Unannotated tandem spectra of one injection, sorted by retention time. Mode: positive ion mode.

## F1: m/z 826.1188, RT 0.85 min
146.060	24
188.070	320
189.074	33
205.097	68
540.008	22
622.028	999
623.032	131
624.037	18

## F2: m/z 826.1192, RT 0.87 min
146.059	26
188.070	313
189.073	42
205.098	69
206.101	12
540.004	17
622.028	999
623.032	140
624.032	19

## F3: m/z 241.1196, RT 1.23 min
80.044	24
82.063	18
84.078	41
91.053	18
93.076	23
99.869	18
106.060	21
116.048	18
117.057	32
118.065	22
122.095	19
124.110	20
130.084	22
132.001	22
132.085	22
134.096	999
135.101	118
137.090	18
152.064	26
152.108	17
163.085	19
164.024	35
165.066	38
167.074	34
177.102	21
186.950	17
193.088	18
194.091	30
195.100	21
196.112	97
197.127	24
198.077	22
198.131	21
202.081	18
206.108	22
222.100	19

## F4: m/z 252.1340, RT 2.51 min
93.044	457
94.045	43
108.046	61
114.010	42
121.040	999
121.081	48
121.119	47
122.041	112
125.072	56
133.098	41
136.128	48
137.045	68
144.046	41
148.107	45
149.115	50
159.012	61
160.983	44
163.056	47
171.103	42
174.079	51
175.044	40
178.024	43
188.071	43
195.041	71
197.061	49
205.091	63
208.115	38
220.044	37
222.041	44
223.080	43

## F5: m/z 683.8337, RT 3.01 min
120.079	50
157.076	28
175.120	31
177.099	32
195.071	36
204.066	26
215.140	42
223.071	41
234.121	30
240.097	53
258.112	39
262.118	60
317.104	36
368.157	77
369.144	35
387.152	31
395.164	30
398.453	27
403.236	28
472.783	29
476.004	34
483.247	27
498.186	29
540.009	40
550.808	40
557.249	26
613.362	155
614.369	40
622.030	999
622.204	39
622.277	31
623.031	171
637.310	27
640.201	29
681.358	45
681.849	33

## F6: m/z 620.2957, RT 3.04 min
125.991	26
267.942	23
269.937	46
274.935	39
285.947	22
287.951	26
289.944	68
290.927	33
291.938	43
311.946	35
329.961	38
331.954	113
333.949	46
349.963	31
351.958	90
352.945	32
353.955	58
373.964	41
391.973	34
393.969	207
395.964	31
413.977	152
415.972	124
416.969	31
455.988	215
457.986	60
475.993	259
476.995	22
477.990	413
478.981	41
494.005	31
520.003	26
540.005	999
541.007	90
558.017	350
559.021	45

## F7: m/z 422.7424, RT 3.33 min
84.080	39
129.101	100
130.084	132
141.103	127
147.111	152
156.102	283
157.062	42
166.051	56
166.089	97
181.061	135
199.070	191
199.183	43
200.141	196
201.123	999
202.122	51
203.129	44
209.055	57
216.100	162
226.081	229
227.059	53
227.083	159
228.132	56
229.116	50
244.092	648
245.093	67
260.194	100
261.038	44
311.171	115
312.159	59
323.126	53
340.164	42
348.086	65
357.176	153
358.182	40
374.062	64
390.043	93

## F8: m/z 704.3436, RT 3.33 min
102.058	58
129.067	49
140.031	53
142.122	93
143.130	42
158.105	42
159.091	56
173.102	48
175.118	121
187.145	999
188.143	81
195.073	56
209.090	45
215.144	164
216.097	61
235.061	43
249.130	43
264.119	48
271.173	54
309.182	43
310.106	48
365.188	50
376.146	55
390.042	119
419.154	46
450.108	59
471.141	59
550.190	50
559.169	63
598.726	76
601.656	46
630.358	45
633.266	64
646.365	313
647.367	78
695.334	48

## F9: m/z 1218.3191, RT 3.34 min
115.095	26
244.173	22
260.192	26
269.161	26
348.080	39
390.044	280
391.041	43
408.054	72
409.062	26
534.086	107
535.087	89
552.093	222
553.077	32
696.126	38
704.184	23
714.151	999
714.261	24
715.153	302
716.152	113
716.287	24
732.161	38
834.713	25
876.204	375
877.207	202
878.206	85
879.201	53
921.236	22
1002.238	40
1010.576	26
1038.250	102
1039.267	67
1040.267	26
1056.184	23
1200.309	34
1201.315	34
1218.326	459

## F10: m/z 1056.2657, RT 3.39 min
333.109	13
390.044	381
390.198	15
391.048	93
392.055	28
408.053	220
409.059	44
534.031	16
534.086	270
535.086	113
536.082	16
552.093	287
553.101	88
554.097	16
555.121	21
696.135	57
712.566	15
714.070	21
714.147	999
714.247	22
715.153	362
716.151	141
717.151	15
732.160	16
832.206	14
858.195	45
859.185	15
876.201	460
877.210	173
878.208	33
1038.246	65
1039.258	43
1040.247	15
1040.293	14
1054.520	17
1056.262	694

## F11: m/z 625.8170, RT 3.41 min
129.102	40
187.144	346
188.150	19
215.139	68
226.116	36
244.129	28
245.130	27
245.936	19
246.144	24
286.109	16
289.942	19
331.960	18
332.112	16
337.149	20
351.963	18
352.952	21
355.158	17
360.153	19
393.969	35
394.973	23
413.978	18
414.972	19
415.972	19
455.985	21
475.993	19
476.999	37
477.989	43
478.994	47
490.267	36
540.006	85
541.012	99
542.025	17
559.021	40
622.030	290
623.030	999
624.035	241

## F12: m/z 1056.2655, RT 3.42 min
116.060	72
214.127	72
216.029	62
246.127	78
250.964	60
275.124	60
290.131	76
305.150	63
318.135	64
350.088	61
390.040	179
391.051	64
408.050	186
463.128	70
482.759	89
526.210	68
534.086	201
535.210	61
536.700	85
552.094	135
579.152	80
591.285	68
594.232	66
625.263	60
714.147	999
715.150	196
737.335	79
867.586	62
876.194	301
897.414	64
977.451	64
1004.254	62
1035.243	82
1038.262	74
1045.991	60
1054.354	81

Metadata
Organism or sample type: Mus musculus
Mass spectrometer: impact
Study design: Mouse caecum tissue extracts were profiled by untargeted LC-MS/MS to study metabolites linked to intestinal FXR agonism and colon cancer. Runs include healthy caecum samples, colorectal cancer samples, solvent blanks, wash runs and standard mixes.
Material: caecum tissue
Extract: methanol-water (1:1)
Method: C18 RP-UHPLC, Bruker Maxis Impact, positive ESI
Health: healthy
Data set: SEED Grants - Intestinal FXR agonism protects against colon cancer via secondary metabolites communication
